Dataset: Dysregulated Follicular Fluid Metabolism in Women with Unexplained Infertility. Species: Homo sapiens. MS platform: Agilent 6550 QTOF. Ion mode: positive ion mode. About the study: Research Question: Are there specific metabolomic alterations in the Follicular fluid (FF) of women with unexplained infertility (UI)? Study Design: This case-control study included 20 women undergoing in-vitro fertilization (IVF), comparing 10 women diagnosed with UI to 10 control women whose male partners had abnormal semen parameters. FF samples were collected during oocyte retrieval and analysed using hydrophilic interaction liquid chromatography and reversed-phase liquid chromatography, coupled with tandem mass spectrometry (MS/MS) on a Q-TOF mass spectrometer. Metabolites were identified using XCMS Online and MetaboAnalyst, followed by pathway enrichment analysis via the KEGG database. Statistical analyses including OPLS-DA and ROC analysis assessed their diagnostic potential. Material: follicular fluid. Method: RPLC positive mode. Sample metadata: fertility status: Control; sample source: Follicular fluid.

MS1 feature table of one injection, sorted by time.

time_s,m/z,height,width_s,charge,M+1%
417,185.1301,5.8e3,67,-,-
417,169.1009,5.5e3,43,-,-
417,474.2021,5.2e3,37,-,-
417,116.0593,5.1e3,68,-,-
417,713.4015,4.4e3,20,-,-
417,636.4089,4.1e3,15,-,-
417,197.1297,3.8e3,94,-,-
417,209.1279,3.7e3,52,-,-
417,449.1441,3.4e3,37,-,-
417,297.1307,3.3e3,42,-,-
417,447.1922,3.1e3,37,-,-
417,392.7450,2.8e3,21,-,-
417,231.1711,2.7e3,30,-,-
417,608.3213,2.7e3,15,-,-
417,197.1491,2.4e3,24,-,-
417,187.1076,2.2e3,17,-,-
417,471.1258,2.0e3,21,-,-
420,119.0476,1.4e4,79,-,-
420,402.2231,8.0e3,68,1,30
420,379.1476,5.8e3,37,-,-
420,620.4135,3.9e3,12,-,-
420,453.1841,3.8e3,51,-,-
420,473.2738,3.5e3,21,-,-
420,585.3294,3.2e3,27,-,-
420,215.1397,2.8e3,33,-,-
420,470.3262,2.4e3,18,-,-
420,430.2193,2.3e3,30,-,-
423,414.2345,1.6e4,36,-,-
423,369.1778,1.3e4,36,-,-
423,414.3302,8.8e3,15,-,-
423,667.2319,6.3e3,28,1,37
423,237.1098,5.2e3,50,-,-
423,211.1452,3.7e3,137,-,-
423,651.4301,3.7e3,24,-,-
423,631.2561,3.6e3,18,-,-
423,426.2913,3.0e3,56,-,-
423,391.1588,2.6e3,21,-,-
423,537.2776,2.0e3,19,-,-
426,652.4053,1.4e4,9,-,-
426,428.3105,1.1e4,30,-,-
426,607.2581,5.2e3,37,1,59
426,501.3056,2.5e3,24,-,-
426,475.2808,2.5e3,18,-,-
428,283.2373,3.4e3,78,-,-
428,285.1843,3.0e3,57,-,-
428,349.0560,2.0e3,16,-,-
432,440.2726,8.6e3,36,-,-
432,425.2811,8.1e3,31,-,-
432,399.1693,7.5e3,16,-,-
432,455.2403,5.2e3,34,-,-
432,448.3549,5.1e3,25,-,-
432,438.1284,4.2e3,31,-,-
432,410.2732,4.1e3,21,-,-
432,454.3084,3.7e3,24,-,-
432,314.1256,3.0e3,49,-,-
432,519.3006,2.4e3,23,-,-
432,379.0804,2.2e3,16,-,-
435,139.0376,1.4e4,36,-,-
435,317.1117,1.3e4,33,1,26
435,590.3109,1.1e4,28,1,45
435,449.3251,1.1e4,25,-,-
435,567.2352,9.1e3,28,1,31
435,357.2774,6.0e3,36,-,-
435,420.3266,5.9e3,25,-,-
435,355.2593,5.8e3,31,-,-
435,372.1315,5.6e3,37,-,-
435,269.2061,5.4e3,37,-,-
435,363.1075,5.3e3,33,-,-
435,366.2142,3.7e3,20,-,-
435,545.2546,3.1e3,21,-,-
435,469.2475,2.5e3,21,-,-
435,346.6804,2.4e3,22,-,-
435,426.3138,2.3e3,19,-,-
435,299.1368,2.2e3,36,-,-
439,312.1561,1.2e4,50,1,24
439,153.0547,1.2e4,31,-,-
439,268.2602,1.0e4,37,-,-
439,388.3011,6.8e3,50,-,-
439,431.2735,5.0e3,37,-,-
439,189.1613,4.5e3,101,-,-
439,411.2831,3.1e3,51,-,-
439,285.2540,2.4e3,16,-,-
439,286.2696,2.4e3,16,-,-
441,745.2592,1.2e4,21,1,37
441,310.1982,1.2e4,43,-,-
441,453.2936,9.0e3,98,-,-
441,462.2935,6.4e3,34,-,-
441,373.2694,4.4e3,37,-,-
441,514.3430,3.7e3,31,-,-
441,373.1323,3.5e3,21,-,-
441,389.2632,2.6e3,25,-,-
441,751.2680,2.6e3,16,-,-
441,319.0819,2.5e3,25,-,-
444,526.2860,6.6e3,39,1,46
444,499.2890,4.3e3,31,-,-
444,601.2529,3.0e3,19,-,-
448,327.2281,1.2e4,35,-,-
448,450.3198,9.0e3,31,1,31
448,399.1797,8.4e3,16,-,-
448,207.1718,5.5e3,60,-,-
448,494.2801,3.5e3,22,-,-
448,558.3786,3.0e3,16,-,-
451,796.3878,1.0e4,24,1,42
451,466.3474,9.9e3,35,1,30
451,444.2471,8.6e3,35,1,34
451,410.2662,7.2e3,15,-,-
451,273.1818,5.8e3,74,-,-
451,773.3120,5.4e3,24,-,-
451,328.2352,5.0e3,34,-,-
451,309.2130,4.9e3,28,-,-
451,494.3783,4.7e3,35,-,-
451,368.2298,4.1e3,41,-,-
451,768.3590,3.8e3,19,-,-
451,371.2366,3.3e3,16,-,-
451,495.3779,2.7e3,22,-,-
451,464.2778,2.7e3,22,-,-
451,294.2386,2.2e3,24,-,-
453,361.2252,8.4e3,73,1,37
453,336.3064,7.3e3,34,-,-
453,291.2501,5.8e3,31,-,-
453,430.3014,5.0e3,29,-,-
453,451.2775,2.7e3,60,-,-
453,365.1398,2.3e3,15,-,-
457,457.2716,1.1e4,32,1,30
457,452.3165,8.8e3,26,-,-
457,520.2975,8.0e3,35,1,39
457,534.3103,7.1e3,48,1,37
457,392.2745,6.5e3,48,-,-
457,480.3489,6.3e3,29,-,-
457,371.1959,3.5e3,41,-,-
457,505.2730,2.6e3,19,-,-
460,525.2521,1.3e4,29,1,30
460,257.1872,7.7e3,44,-,-
460,503.2710,6.6e3,33,-,-
460,385.2311,3.5e3,22,-,-
460,313.1167,3.4e3,59,-,-
460,720.3350,3.2e3,17,-,-
460,112.9979,2.9e3,38,-,-
460,332.2721,2.8e3,25,-,-
460,223.0938,2.8e3,53,-,-
460,593.2858,2.7e3,35,-,-
460,418.3098,2.7e3,26,-,-
460,504.2816,2.7e3,20,-,-
460,267.1714,2.6e3,16,-,-
460,312.2016,2.6e3,31,-,-
463,335.2752,1.2e4,32,1,26
463,313.2129,1.2e4,13,-,-
463,694.3204,7.0e3,26,-,-
463,293.1751,5.9e3,29,-,-
463,699.2758,5.5e3,22,-,-
463,364.1404,4.9e3,39,-,-
463,165.1252,4.1e3,74,-,-
463,423.2617,3.7e3,20,-,-
463,446.3421,3.5e3,20,-,-
463,383.2022,3.5e3,32,-,-
463,129.0201,3.1e3,73,-,-
463,466.2870,3.0e3,34,-,-
463,339.1686,2.8e3,22,-,-
463,148.9428,2.7e3,77,-,-
467,301.2126,1.2e4,27,1,34
467,346.2721,6.6e3,107,-,-
467,416.2263,6.3e3,27,-,-
467,702.3158,5.9e3,39,-,-
467,743.3019,4.8e3,20,-,-
467,128.0230,3.9e3,65,-,-
467,139.0539,3.1e3,51,-,-
467,562.3354,3.0e3,13,-,-
467,467.2747,3.0e3,53,-,-
470,293.2055,1.3e4,52,1,22
470,427.2817,8.8e3,55,-,-
470,380.3320,7.7e3,30,-,-
470,447.2014,6.2e3,30,-,-
470,346.3271,5.0e3,33,-,-
470,341.3120,4.3e3,26,-,-
470,352.3019,3.9e3,20,-,-
470,480.3963,3.3e3,70,-,-
470,382.2522,3.2e3,27,-,-
470,214.2505,3.0e3,26,-,-
470,474.2497,2.9e3,14,-,-
470,536.3272,2.9e3,46,-,-
470,258.2354,2.8e3,17,-,-
473,457.3239,1.5e4,70,-,-
473,296.2545,1.2e4,33,-,-
473,258.2758,7.5e3,36,-,-
473,237.2186,6.1e3,36,-,-
473,473.2450,5.0e3,23,-,-
473,251.1758,4.8e3,55,-,-
473,132.0758,4.7e3,65,-,-
473,257.2224,4.0e3,36,-,-
473,213.1117,3.8e3,85,-,-
473,179.1407,3.6e3,58,-,-
473,219.2081,3.6e3,33,-,-
473,340.2432,3.5e3,52,-,-
473,363.2462,3.2e3,43,-,-
473,255.1195,3.2e3,62,-,-
477,429.2591,1.3e4,36,1,39
477,401.2840,1.2e4,30,1,25
477,129.9921,1.2e4,411,-,-
477,415.2775,1.0e4,20,1,33
477,379.2968,9.9e3,48,1,29
477,185.0638,8.8e3,86,-,-
477,424.3566,6.5e3,39,-,-
477,410.3217,6.2e3,33,-,-
477,261.2182,4.6e3,42,-,-
477,243.0987,4.4e3,70,-,-
477,200.1983,4.3e3,30,-,-
477,256.2968,3.8e3,26,-,-
477,492.2591,3.7e3,26,-,-
477,175.0140,3.5e3,20,-,-
477,161.0937,3.5e3,33,-,-
477,137.1307,3.4e3,20,-,-
477,387.2455,3.2e3,30,-,-
477,275.1970,3.1e3,39,-,-
477,193.1562,3.0e3,52,-,-
477,241.1061,2.8e3,39,-,-
480,102.1262,1.3e4,137,-,-
480,201.0403,8.2e3,101,-,-
480,235.2021,5.4e3,58,-,-
480,239.1034,4.9e3,72,-,-
480,355.2015,4.1e3,36,-,-
480,195.0979,3.9e3,80,-,-
480,311.2278,3.9e3,23,-,-
480,792.3830,2.8e3,23,-,-
480,114.0897,2.7e3,48,-,-
480,251.1244,2.6e3,48,-,-
480,135.0431,2.5e3,26,-,-
483,433.3237,1.0e4,72,1,41
483,286.2347,9.9e3,23,1,33
483,320.2524,5.2e3,39,-,-
483,409.2711,5.1e3,45,-,-
483,175.1110,5.0e3,48,-,-
483,217.1922,5.0e3,45,-,-
483,405.2568,3.9e3,27,-,-
483,163.1460,3.4e3,59,-,-
483,560.3281,2.8e3,20,-,-
486,343.3279,1.1e4,29,-,-
486,245.2236,8.0e3,32,-,-
486,330.2447,7.4e3,38,-,-
486,384.3067,7.2e3,60,-,-
486,340.2799,7.2e3,42,-,-
486,343.2209,6.1e3,42,-,-
486,444.3303,5.9e3,35,-,-
486,123.1150,4.7e3,130,-,-
486,446.3568,4.6e3,26,-,-
486,329.1680,4.0e3,26,-,-
486,307.2209,3.5e3,23,-,-
486,143.9969,3.4e3,141,-,-
486,312.2496,3.3e3,52,-,-
486,122.0587,2.5e3,48,-,-
490,281.2443,1.6e4,34,1,23
490,411.2850,1.4e4,35,-,-
490,272.2549,9.9e3,39,-,-
490,251.1971,8.5e3,35,-,-
490,157.0992,7.3e3,113,-,-
490,441.2580,6.5e3,38,-,-
490,335.2155,5.4e3,104,-,-
490,472.3443,5.4e3,28,-,-
490,352.2432,4.9e3,26,-,-
490,110.0601,4.7e3,83,-,-
490,300.2853,3.0e3,47,-,-
493,440.3228,1.4e4,22,-,-
493,381.3108,1.1e4,41,1,35
493,548.2453,8.1e3,22,-,-
493,450.2931,7.0e3,35,1,42
493,162.1105,6.7e3,55,-,-
493,449.2854,6.6e3,29,-,-
493,250.2139,6.4e3,23,-,-
493,551.2802,5.7e3,42,-,-
493,430.3046,5.5e3,34,-,-
493,391.2795,4.7e3,83,-,-
493,366.2978,4.7e3,41,-,-
493,371.2532,4.7e3,38,-,-
493,307.1875,4.6e3,26,-,-
493,653.1223,4.5e3,13,-,-
493,651.1253,4.1e3,16,-,-
493,309.2371,4.0e3,51,-,-
493,542.2268,3.9e3,16,-,-
493,403.2298,3.6e3,19,-,-
493,412.3359,3.4e3,19,-,-
493,108.0798,3.1e3,85,-,-
493,365.2622,2.9e3,23,-,-
496,342.2965,1.3e4,38,-,-
496,462.3884,1.3e4,38,1,30
496,484.3787,1.2e4,28,1,32
496,488.3447,1.2e4,21,-,-
496,117.0684,1.1e4,44,-,-
496,147.1149,8.2e3,116,-,-
496,489.3382,7.2e3,28,-,-
496,253.6288,6.9e3,23,-,-
496,910.4189,6.5e3,28,1,43
496,285.2193,6.5e3,44,-,-
496,431.2136,5.6e3,32,-,-
496,308.2119,5.4e3,32,-,-
496,474.3525,4.6e3,48,-,-
496,425.2110,4.2e3,19,-,-
496,389.2622,4.2e3,32,-,-
496,467.3513,4.0e3,35,-,-
496,330.2959,4.0e3,26,-,-
499,344.3121,1.6e4,32,1,23
499,458.3538,1.6e4,44,1,30
499,493.3080,8.9e3,32,-,-
499,367.1763,8.0e3,42,-,-
499,448.2873,7.0e3,28,-,-
499,452.2737,6.4e3,28,-,-
499,272.2912,6.4e3,38,-,-
499,254.2451,5.9e3,51,-,-
499,214.2141,5.8e3,29,-,-
499,476.2665,4.9e3,109,-,-
499,243.1737,4.6e3,44,-,-
499,355.2785,3.9e3,25,-,-
499,293.2424,3.1e3,58,-,-
502,332.3122,1.2e4,32,1,25
502,492.3020,1.2e4,35,-,-
502,305.2439,1.1e4,29,1,26
502,528.4045,1.0e4,28,1,33
502,968.4600,9.7e3,29,1,61
502,540.3599,8.9e3,29,1,35
502,242.2811,7.5e3,25,-,-
502,516.3832,6.0e3,29,-,-
502,574.2575,5.9e3,18,-,-
502,506.2619,4.7e3,22,-,-
502,583.2073,4.5e3,15,-,-
502,285.2373,4.4e3,18,-,-
502,940.4297,4.4e3,22,-,-
502,259.2025,4.2e3,42,-,-
502,401.2980,4.0e3,16,-,-
502,311.2521,4.0e3,45,-,-
502,945.3839,4.0e3,18,-,-
502,420.3060,3.8e3,29,-,-
502,307.2591,2.9e3,35,-,-
502,453.3322,2.9e3,38,-,-
502,562.3363,2.8e3,25,-,-
502,388.3366,2.8e3,32,-,-
502,419.2729,2.7e3,15,-,-
505,532.3785,1.6e4,25,-,-
505,441.3296,1.5e4,25,-,-
505,290.2805,1.4e4,37,1,26
505,476.3678,1.1e4,22,1,42
505,540.3033,9.3e3,27,1,38
505,242.2449,8.3e3,31,-,-
505,329.2436,8.0e3,74,-,-
505,266.6365,7.4e3,19,-,-
505,386.3219,7.2e3,34,-,-
505,583.2481,6.6e3,35,1,45
505,532.2780,6.1e3,24,-,-
505,533.3750,6.0e3,25,-,-
505,364.3376,6.0e3,22,-,-
505,363.3029,5.8e3,61,-,-
505,564.2995,5.8e3,25,-,-
505,537.3335,5.6e3,27,-,-
505,441.3589,4.8e3,35,-,-
505,283.2596,4.4e3,18,-,-
505,515.3507,4.2e3,18,-,-
505,961.6152,4.1e3,16,-,-
505,504.4351,4.0e3,15,-,-
505,319.2803,3.3e3,12,-,-
505,586.2671,3.1e3,22,-,-
505,402.3405,3.1e3,16,-,-
508,442.3450,9.7e3,27,-,-
508,304.2960,9.6e3,51,-,-
508,600.2733,9.2e3,18,-,-
508,324.2858,9.2e3,18,-,-
508,323.2524,8.8e3,25,-,-
508,572.4298,7.1e3,24,-,-
508,408.3635,5.6e3,18,-,-
508,560.4077,5.0e3,24,-,-
508,385.2884,5.0e3,12,-,-
508,443.3464,4.9e3,18,-,-
508,348.2856,4.6e3,45,-,-
508,594.2579,4.4e3,15,-,-
508,602.2712,4.1e3,12,-,-
508,579.2849,4.1e3,20,-,-
508,506.3156,4.0e3,21,-,-
508,365.3156,3.9e3,40,-,-
508,633.2219,3.7e3,12,-,-
508,265.2492,3.3e3,15,-,-
508,463.2981,3.3e3,18,-,-
508,906.4225,3.3e3,15,-,-
508,624.2732,3.2e3,12,-,-
508,726.3403,3.1e3,19,-,-
511,476.3072,9.5e3,29,1,39
511,582.2923,9.0e3,49,1,36
511,609.2230,8.0e3,18,1,62
511,603.2853,7.9e3,26,-,-
511,487.3208,6.5e3,23,-,-
511,604.2876,5.2e3,20,-,-
511,548.2689,5.2e3,18,-,-
511,484.2752,4.5e3,20,-,-
511,581.3592,4.5e3,23,-,-
511,975.6312,4.1e3,20,-,-
511,604.4333,4.0e3,23,-,-
511,643.2775,3.8e3,15,-,-
511,452.3887,3.7e3,23,-,-
511,362.2730,3.3e3,12,-,-
511,995.5989,3.1e3,17,-,-
511,878.3931,3.1e3,15,-,-
511,559.3768,2.8e3,12,-,-
511,576.2728,2.6e3,12,-,-
515,291.6441,1.3e4,23,2,31
515,997.6152,1.2e4,23,1,48
